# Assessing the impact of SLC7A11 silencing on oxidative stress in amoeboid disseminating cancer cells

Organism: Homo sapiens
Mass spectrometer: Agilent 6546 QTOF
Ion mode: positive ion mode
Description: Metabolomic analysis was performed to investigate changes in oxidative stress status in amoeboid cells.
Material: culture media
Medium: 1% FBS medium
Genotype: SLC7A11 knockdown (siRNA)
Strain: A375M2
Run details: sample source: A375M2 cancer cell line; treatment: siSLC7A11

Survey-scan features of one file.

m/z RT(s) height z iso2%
191.080 453 6.8e3 - -
329.101 453 6.7e3 - -
674.890 453 6.6e3 - -
109.942 453 6.5e3 - -
426.149 453 6.2e3 - -
459.195 453 6.2e3 - -
168.049 453 5.9e3 - -
148.074 453 5.5e3 - -
117.930 453 5.4e3 - -
122.095 454 3.0e4 - -
236.898 454 1.9e4 - -
116.940 454 1.7e4 - -
428.826 454 1.3e4 - -
402.621 454 9.2e3 - -
161.087 454 7.9e3 - -
826.214 454 7.6e3 - -
504.946 454 6.1e3 - -
282.891 454 5.4e3 - -
115.053 455 3.7e4 1 -
143.072 455 3.1e4 1 -
804.234 455 2.3e4 1 16
235.073 455 1.9e4 - -
142.064 455 1.9e4 - -
117.056 455 1.9e4 - -
315.100 455 8.0e3 - -
103.053 455 7.8e3 - -
266.072 455 6.2e3 - -
105.044 455 5.9e3 - -
230.889 455 5.6e3 - -
279.089 456 3.2e4 - -
113.028 456 2.6e4 - -
311.137 456 7.6e3 - -
343.091 456 7.0e3 - -
300.154 457 2.2e4 - -
218.080 457 2.0e4 - -
215.137 457 9.7e3 - -
245.097 457 8.4e3 - -
112.020 457 7.1e3 - -
160.022 458 3.7e4 - -
635.170 458 3.1e4 1 -
131.037 458 2.8e4 - -
148.063 458 2.5e4 - -
160.041 458 2.3e4 - -
328.078 458 2.3e4 - -
345.051 458 2.0e4 - -
521.007 458 1.8e4 - -
304.094 458 1.3e4 - -
172.041 458 1.2e4 - -
114.000 458 1.1e4 - -
129.995 458 1.1e4 - -
160.030 458 9.0e3 - -
229.153 458 7.9e3 - -
136.061 458 7.0e3 - -
1088.244 458 5.9e3 - -
289.087 459 3.1e4 - -
260.089 459 3.1e4 - -
289.070 459 2.1e4 - -
684.184 459 1.9e4 1 -
262.040 459 1.7e4 - -
339.124 459 1.7e4 - -
261.073 459 1.3e4 - -
262.076 459 1.2e4 - -
101.055 459 1.2e4 - -
612.186 459 8.6e3 - -
1226.265 459 6.5e3 - -
200.090 460 3.4e4 - -
118.085 460 2.4e4 - -
279.568 460 1.9e4 2 -
227.137 460 1.6e4 - -
273.142 460 1.6e4 - -
556.130 460 1.4e4 - -
145.052 460 1.3e4 - -
184.095 460 1.2e4 - -
1525.357 460 1.1e4 1 43
1663.369 460 9.4e3 1 48
372.107 460 9.1e3 - -
172.063 460 8.9e3 - -
356.088 460 8.2e3 - -
154.060 460 7.4e3 - -
108.043 460 6.6e3 - -
1663.395 460 6.4e3 - -
170.026 460 6.4e3 - -
944.156 460 6.3e3 - -
310.587 460 6.3e3 - -
115.042 460 5.8e3 - -
342.091 460 5.6e3 - -
292.051 460 5.5e3 - -
238.022 461 3.7e4 - -
341.093 461 3.6e4 2 -
156.064 461 3.4e4 - -
537.132 461 3.4e4 1 17
745.265 461 3.2e4 1 -
384.091 461 2.9e4 1 -
102.054 461 2.7e4 - -
231.042 461 2.5e4 - -
133.052 461 2.1e4 - -
473.094 461 2.0e4 1 -
301.572 461 1.8e4 2 -
509.138 461 1.7e4 1 -
741.205 461 1.7e4 1 -
364.095 461 1.7e4 2 -
247.053 461 1.7e4 2 -
140.015 461 1.7e4 - -
333.591 461 1.7e4 2 -
165.025 461 1.6e4 - -
1509.389 461 1.5e4 1 41
309.077 461 1.4e4 - -
502.204 461 1.1e4 - -
214.072 461 1.1e4 - -
1487.908 461 1.1e4 1 -
294.066 461 1.0e4 - -
906.261 461 8.8e3 - -
489.119 461 8.7e3 - -
363.602 461 8.0e3 - -
278.069 461 7.3e3 - -
478.095 461 7.3e3 - -
118.016 461 7.1e3 - -
360.076 461 7.1e3 - -
127.049 461 6.9e3 - -
324.116 461 6.9e3 - -
185.037 461 6.6e3 - -
109.051 461 6.3e3 - -
342.056 461 6.3e3 - -
391.080 461 5.8e3 - -
349.053 461 5.7e3 - -
1486.408 461 5.6e3 - -
321.059 461 5.5e3 - -
127.070 461 5.5e3 - -
638.178 461 5.5e3 - -
110.059 462 1.9e4 - -
765.189 462 1.5e4 - -
920.172 462 1.4e4 1 -
272.122 462 1.2e4 - -
134.048 462 1.2e4 - -
486.239 462 1.1e4 - -
472.110 462 1.1e4 - -
112.050 462 9.6e3 - -
233.057 462 8.4e3 - -
383.593 462 8.1e3 - -
367.065 462 7.0e3 - -
293.058 462 6.7e3 - -
214.023 462 6.6e3 - -
199.069 462 6.4e3 - -
293.070 462 6.2e3 - -
285.085 462 6.0e3 - -
725.196 462 5.4e3 - -
942.150 463 2.2e4 1 34
367.122 463 1.4e4 - -
367.147 463 1.3e4 - -
255.132 463 1.3e4 - -
269.563 463 8.7e3 2 -
360.067 463 7.7e3 - -
653.113 463 7.2e3 - -
131.992 463 7.2e3 - -
163.009 463 5.9e3 - -
472.569 463 5.6e3 - -
964.133 464 1.4e4 1 -
980.097 464 1.2e4 1 -
1134.079 464 1.1e4 - -
418.223 464 9.4e3 - -
327.061 464 8.9e3 - -
267.095 464 7.5e3 - -
351.200 464 6.8e3 - -
804.134 464 6.5e3 - -
479.563 464 6.5e3 - -
382.576 464 5.7e3 - -
1118.111 464 5.5e3 - -
289.077 465 3.3e4 - -
433.166 465 2.6e4 1 -
257.055 465 2.3e4 - -
294.104 465 1.9e4 - -
788.171 465 1.5e4 1 -
411.184 465 1.4e4 - -
498.536 465 1.4e4 - -
389.105 465 1.0e4 - -
410.555 465 8.8e3 - -
352.146 465 8.5e3 - -
490.548 465 6.1e3 - -
330.164 465 5.5e3 - -
279.099 466 3.1e4 - -
150.057 466 2.9e4 1 -
277.077 466 1.7e4 - -
155.080 466 1.1e4 - -
199.054 466 1.1e4 - -
133.031 466 1.0e4 - -
216.067 466 8.9e3 - -
456.105 466 8.8e3 - -
257.039 466 7.7e3 - -
140.949 466 7.5e3 - -
611.169 466 6.5e3 - -
109.942 466 6.5e3 - -
315.143 466 6.5e3 - -
218.053 466 6.2e3 - -
252.142 466 5.5e3 - -
390.879 467 3.2e4 - -
452.134 467 2.6e4 1 -
116.940 467 2.1e4 - -
198.939 467 1.8e4 - -
152.070 467 1.1e4 - -
301.081 467 1.0e4 - -
